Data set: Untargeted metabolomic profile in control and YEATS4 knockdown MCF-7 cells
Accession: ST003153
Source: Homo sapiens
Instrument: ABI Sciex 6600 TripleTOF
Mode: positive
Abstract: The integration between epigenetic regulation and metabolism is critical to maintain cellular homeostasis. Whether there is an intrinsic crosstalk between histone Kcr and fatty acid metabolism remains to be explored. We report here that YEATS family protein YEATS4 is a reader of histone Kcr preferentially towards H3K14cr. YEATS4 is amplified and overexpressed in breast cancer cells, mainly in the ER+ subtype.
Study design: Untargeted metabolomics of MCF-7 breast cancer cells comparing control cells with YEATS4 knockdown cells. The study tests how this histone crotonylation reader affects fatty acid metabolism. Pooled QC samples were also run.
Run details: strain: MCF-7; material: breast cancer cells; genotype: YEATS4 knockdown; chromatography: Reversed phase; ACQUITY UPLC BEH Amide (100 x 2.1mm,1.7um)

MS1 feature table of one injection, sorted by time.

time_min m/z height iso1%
6.63 968.999 1.9e3 108
6.63 507.287 1.7e3 -
6.63 669.345 1.6e3 58
6.64 560.101 7.6e3 20
6.64 808.430 7.4e3 43
6.64 302.146 7.3e3 19
6.64 602.256 6.5e3 -
6.64 274.113 5.2e3 -
6.64 529.328 2.5e3 34
6.64 433.210 2.1e3 -
6.64 404.718 1.8e3 -
6.64 503.277 1.7e3 -
6.64 537.164 1.6e3 -
6.65 530.801 8.4e3 60
6.65 275.145 3.8e3 -
6.65 1060.598 3.8e3 41
6.65 486.250 3.5e3 -
6.65 867.491 2.0e3 -
6.67 361.187 1.6e4 -
6.67 666.160 1.2e4 26
6.67 205.092 1.1e4 -
6.67 244.175 3.7e3 -
6.67 248.170 3.2e3 -
6.67 300.167 2.9e3 -
6.67 187.078 2.4e3 -
6.67 514.284 2.1e3 -
6.68 345.098 8.2e3 -
6.68 375.130 7.8e3 -
6.68 331.089 5.2e3 -
6.68 487.307 5.0e3 -
6.68 328.126 4.5e3 -
6.68 225.215 4.0e3 -
6.68 359.171 3.6e3 -
6.68 575.242 2.9e3 -
6.68 361.072 2.3e3 -
6.69 474.276 1.1e4 -
6.69 458.291 9.3e3 -
6.69 387.168 5.0e3 -
6.69 397.181 4.3e3 22
6.69 250.997 4.2e3 -
6.69 447.239 2.9e3 -
6.69 460.258 2.4e3 -
6.69 341.195 2.2e3 -
6.69 693.336 2.1e3 38
6.70 177.039 1.5e4 -
6.70 396.155 7.9e3 -
6.70 132.069 6.4e3 -
6.70 1053.479 5.7e3 50
6.70 671.350 5.3e3 43
6.70 374.230 3.6e3 -
6.70 740.386 2.8e3 39
6.70 578.328 2.6e3 -
6.70 760.379 1.8e3 -
6.72 344.079 1.4e4 -
6.72 315.092 8.3e3 -
6.72 112.053 5.2e3 -
6.72 304.071 3.4e3 -
6.72 403.208 3.1e3 -
6.72 362.096 2.9e3 -
6.72 292.114 2.9e3 -
6.72 495.121 2.5e3 -
6.72 442.168 2.4e3 -
6.72 338.079 2.3e3 -
6.72 550.148 1.8e3 -
6.73 391.198 6.4e3 -
6.73 410.010 4.4e3 -
6.73 492.213 2.9e3 24
6.73 412.005 2.3e3 -
6.73 172.972 2.2e3 -
6.73 439.237 2.2e3 -
6.73 504.046 1.9e3 -
6.73 136.925 1.8e3 -
6.74 370.066 1.4e4 -
6.74 282.130 9.0e3 12
6.74 521.119 6.1e3 29
6.74 452.063 5.6e3 -
6.74 113.002 4.4e3 -
6.74 83.012 3.5e3 -
6.74 468.113 2.7e3 30
6.74 587.143 1.8e3 -
6.74 484.003 1.8e3 -
6.74 374.081 1.7e3 -
6.74 717.145 1.7e3 -
6.74 280.113 1.6e3 -
6.75 695.162 1.3e4 23
6.75 694.155 7.7e3 -
6.75 977.174 6.1e3 36
6.75 556.294 5.9e3 52
6.75 458.241 5.7e3 -
6.75 431.089 4.9e3 -
6.75 347.021 4.7e3 -
6.75 191.072 3.9e3 -
6.75 272.098 3.4e3 -
6.75 652.079 2.7e3 -
6.75 425.218 2.2e3 -
6.75 441.189 2.1e3 -
6.75 418.220 2.0e3 -
6.75 192.040 1.9e3 -
6.75 153.071 1.7e3 -
6.75 1016.016 1.6e3 -
6.75 471.167 1.6e3 -
6.75 993.139 1.6e3 -
6.76 119.038 4.4e3 -
6.76 798.179 3.3e3 48
6.76 889.234 2.3e3 -
6.76 442.980 1.8e3 -
6.76 1038.194 1.6e3 -
6.77 646.064 1.5e4 25
6.77 826.075 1.2e4 35
6.77 109.031 6.2e3 -
6.77 1029.163 6.0e3 35
6.77 610.271 5.2e3 28
6.77 915.210 3.8e3 49
6.77 741.161 3.6e3 -
6.77 632.101 3.3e3 27
6.77 114.058 2.4e3 -
6.77 347.579 2.3e3 -
6.77 920.182 1.8e3 -
6.77 137.642 1.7e3 -
6.79 811.202 1.4e4 39
6.79 325.054 1.0e4 -
6.79 1034.118 5.3e3 39
6.79 572.087 4.0e3 -
6.79 213.023 2.9e3 -
6.81 631.100 1.1e4 -
6.81 127.042 1.1e4 -
6.81 427.009 9.7e3 -
6.81 98.062 8.3e3 -
6.81 108.047 7.6e3 -
6.81 97.031 6.4e3 -
6.81 831.028 6.2e3 38
6.81 752.104 5.2e3 -
6.81 1156.122 3.7e3 -
6.81 1050.083 3.3e3 28
6.81 551.173 3.1e3 52
6.81 376.117 2.7e3 -
6.81 150.060 2.4e3 -
6.81 203.475 1.8e3 -
6.81 1094.567 1.8e3 84
6.81 577.043 1.7e3 -
6.81 380.134 1.7e3 -
6.81 846.996 1.5e3 -
6.82 339.154 4.2e3 -
6.82 262.113 3.1e3 -
6.82 780.134 2.8e3 -
6.82 380.719 2.1e3 -
6.83 1068.164 1.0e4 40
6.83 80.976 6.8e3 -
6.83 488.254 5.6e3 -
6.83 412.154 3.5e3 -
6.83 655.099 3.3e3 -
6.83 471.250 3.2e3 -
6.83 527.304 2.0e3 -
6.84 825.419 1.9e3 -
6.85 564.072 9.9e3 -
6.85 683.120 7.9e3 68
6.85 580.039 7.1e3 26
6.85 662.102 6.9e3 46
6.85 675.132 6.7e3 56
6.85 769.130 6.4e3 37
6.85 724.114 6.2e3 31
6.85 702.101 4.8e3 42
6.85 1006.702 4.5e3 80
6.85 544.254 3.1e3 -
6.85 444.110 3.0e3 -
6.85 554.101 2.7e3 -
6.85 80.052 2.4e3 -
6.85 844.154 2.2e3 -
6.85 371.067 2.1e3 -
6.85 768.410 2.0e3 -
6.85 641.263 1.9e3 -
6.85 760.427 1.8e3 55
6.86 234.095 1.6e4 22
6.86 232.091 1.5e4 -
6.86 416.242 1.2e4 27
6.86 619.285 6.4e3 -
6.86 734.333 6.0e3 -
6.86 859.504 5.8e3 -
6.86 858.153 4.2e3 -
6.86 859.010 3.2e3 -
6.86 752.060 3.0e3 -
6.86 307.091 3.0e3 -
6.86 561.326 2.8e3 -
6.86 365.152 2.7e3 -
6.86 690.144 2.6e3 -
6.86 546.225 2.4e3 -
6.86 645.326 2.2e3 105
6.86 1033.200 2.2e3 82
6.86 152.075 2.2e3 -
6.86 274.114 2.2e3 -
6.86 250.102 1.9e3 -
6.86 1018.197 1.9e3 -
6.86 562.331 1.8e3 -
6.86 432.224 1.8e3 -
6.86 1015.693 1.7e3 -
6.87 768.123 6.6e3 -
6.87 375.203 5.0e3 -
6.87 133.065 4.3e3 -
6.87 568.209 3.7e3 -
6.87 492.213 3.1e3 -
6.87 769.633 2.3e3 -
6.87 761.144 1.9e3 87
6.87 1017.504 1.7e3 47
6.88 801.481 8.8e3 43
6.88 358.136 5.5e3 -
6.88 317.205 4.2e3 -
6.88 357.071 3.7e3 -
6.88 529.238 3.1e3 28
6.88 1184.568 1.7e3 -
6.89 259.123 5.9e3 23
6.89 427.065 4.4e3 -
6.89 404.233 4.0e3 -
6.89 953.005 3.8e3 -
6.89 456.226 3.5e3 -
6.89 374.110 2.6e3 -
6.89 452.063 2.5e3 -
6.89 1014.577 2.2e3 91
6.89 362.170 2.2e3 -
6.89 181.051 2.1e3 -
6.89 171.101 2.1e3 -
6.89 767.125 2.0e3 -
6.90 397.181 6.6e3 -
6.90 93.047 4.6e3 -
6.90 218.157 4.3e3 -
6.90 756.420 4.2e3 83
6.90 769.959 3.5e3 -
6.90 346.063 3.4e3 -
6.90 586.353 3.3e3 25
6.90 531.155 2.1e3 -
6.90 399.161 2.1e3 -
6.90 468.111 1.9e3 -
6.90 288.130 1.8e3 -
6.90 379.144 1.6e3 -
6.90 328.162 1.6e3 -
6.91 460.259 1.5e4 -
6.91 874.489 5.9e3 52
6.91 448.232 2.9e3 33
6.91 185.083 2.5e3 -
6.92 437.748 4.6e3 50
6.92 111.078 3.6e3 -
6.92 363.212 2.9e3 -
6.92 472.258 2.8e3 -
6.92 1010.179 2.8e3 -
6.92 778.404 2.0e3 -
6.92 995.029 1.9e3 -
6.92 682.156 1.6e3 -
6.94 988.195 6.1e3 37
6.94 497.078 4.9e3 -
6.94 225.215 3.9e3 16
6.94 694.118 1.7e3 -
6.95 347.038 1.6e4 -
6.95 649.106 1.5e4 20
6.95 559.130 6.6e3 -
6.95 195.010 5.7e3 -
6.95 671.088 5.0e3 27
6.95 268.113 4.3e3 -
6.95 114.070 3.7e3 -
6.95 132.080 3.6e3 -
6.95 227.074 3.1e3 -
6.95 363.006 2.8e3 -
6.95 407.790 2.8e3 -
6.95 821.137 2.6e3 111
6.95 638.825 2.4e3 61
6.95 458.099 2.3e3 -
6.95 364.079 2.3e3 -
6.95 261.166 2.1e3 -
6.95 216.021 2.1e3 -
6.95 432.237 1.7e3 -
6.96 97.031 1.0e4 -
6.96 511.118 9.7e3 19
6.96 315.072 5.1e3 -
6.96 579.331 2.8e3 56
6.96 813.187 2.5e3 -
6.96 502.273 1.9e3 -
6.97 343.067 1.4e4 13
6.97 274.103 9.4e3 -
6.97 378.086 7.3e3 16
6.97 292.114 5.9e3 -
6.97 360.075 5.9e3 -
6.97 637.163 3.5e3 -
6.97 314.097 3.5e3 -
6.97 983.030 2.9e3 113
6.97 498.760 2.2e3 70
6.98 567.086 1.5e4 -
6.98 589.068 1.5e4 -
6.98 420.180 1.3e4 17
6.98 729.078 1.2e4 21
6.98 287.099 8.1e3 -
6.98 158.050 7.6e3 -
6.98 546.225 5.8e3 23
6.98 809.047 5.4e3 -
6.98 269.087 5.3e3 -
6.98 535.247 4.5e3 -
6.98 605.035 4.1e3 -
6.98 857.721 3.4e3 62
6.98 913.118 3.1e3 -
6.98 244.144 3.0e3 -
6.98 857.972 2.6e3 -
6.98 1055.217 2.1e3 -
6.98 292.993 1.8e3 -
6.98 700.131 1.8e3 -
6.98 274.982 1.8e3 -
6.98 131.057 1.8e3 -
6.98 746.104 1.8e3 -
6.98 571.162 1.6e3 -
6.99 470.162 6.7e3 -
6.99 961.527 3.9e3 47
6.99 559.250 2.6e3 -
6.99 459.191 2.5e3 -
6.99 660.821 2.3e3 49
7.01 479.265 1.4e4 22
7.01 345.085 1.0e4 -
7.01 303.597 5.3e3 -
7.01 631.815 3.3e3 68
7.01 855.459 2.9e3 44
7.01 635.335 2.2e3 63
7.01 471.201 1.6e3 -
7.02 590.143 8.4e3 38
7.02 515.220 5.9e3 -
7.02 138.059 4.0e3 -
7.02 144.070 3.7e3 -
7.02 507.299 2.8e3 61
7.02 427.066 2.4e3 -
7.02 363.095 1.9e3 -
7.03 124.090 1.1e4 -
7.03 186.082 8.7e3 -
7.03 342.180 4.7e3 -
7.03 304.172 3.8e3 -
7.03 606.117 2.4e3 35
7.03 532.301 1.7e3 32
7.03 771.134 1.7e3 -
7.04 170.098 1.6e4 -
7.04 331.062 9.3e3 -
7.04 508.191 9.2e3 26
7.04 661.862 5.3e3 46
7.04 238.046 5.3e3 -
7.04 564.323 5.2e3 78
7.04 339.110 5.1e3 -
7.04 661.614 4.1e3 111
7.04 881.813 3.4e3 158
7.05 416.231 8.5e3 23
7.05 275.182 6.2e3 -
7.05 313.075 5.7e3 -
7.05 291.092 5.4e3 -
7.05 1127.644 3.6e3 54
7.05 361.092 3.1e3 35
7.05 562.219 2.3e3 -
7.05 137.050 2.1e3 -
7.05 532.306 1.7e3 33
7.07 818.415 8.5e3 95
7.07 83.063 4.3e3 -
7.07 647.388 4.1e3 32
7.07 346.060 4.1e3 -
7.07 517.270 2.3e3 35
7.08 343.248 1.2e4 20
7.08 330.086 1.1e4 13
7.08 757.121 4.8e3 23
7.08 264.112 3.1e3 -
7.08 358.136 2.4e3 -
7.08 545.325 2.4e3 -
7.08 93.047 2.3e3 -
7.08 792.079 1.9e3 82
7.08 359.207 1.8e3 -
7.08 1192.237 1.8e3 -
7.08 1184.905 1.6e3 -
7.09 245.066 9.2e3 9
7.09 400.245 5.1e3 -
7.09 1187.113 5.0e3 147
7.09 1198.105 4.2e3 141
7.09 401.229 2.9e3 -
7.09 366.112 2.8e3 -
7.09 1005.507 2.8e3 139
7.09 599.813 2.7e3 34
7.09 1103.396 2.7e3 73
7.09 928.569 2.7e3 109
7.09 387.213 2.7e3 -
7.09 1103.644 2.5e3 -
7.09 886.524 1.8e3 -
7.09 450.249 1.7e3 -
7.11 134.031 1.0e4 -
7.11 98.978 6.7e3 -
7.11 374.229 2.9e3 -
7.11 168.070 2.8e3 -
7.11 420.177 2.5e3 -
7.11 328.070 2.0e3 -
7.12 302.075 1.1e4 10
7.12 793.470 8.3e3 115
7.12 1189.705 7.3e3 142
7.12 324.058 6.7e3 -
7.12 800.796 4.5e3 131
7.12 611.807 2.0e3 -
7.12 95.063 1.9e3 -
7.12 266.052 1.8e3 -
7.12 461.215 1.6e3 -
7.13 692.355 5.0e3 69
7.13 651.394 4.7e3 80
7.13 175.124 4.6e3 -
7.13 604.328 4.2e3 35
7.13 279.005 2.7e3 -
7.13 431.195 2.1e3 -
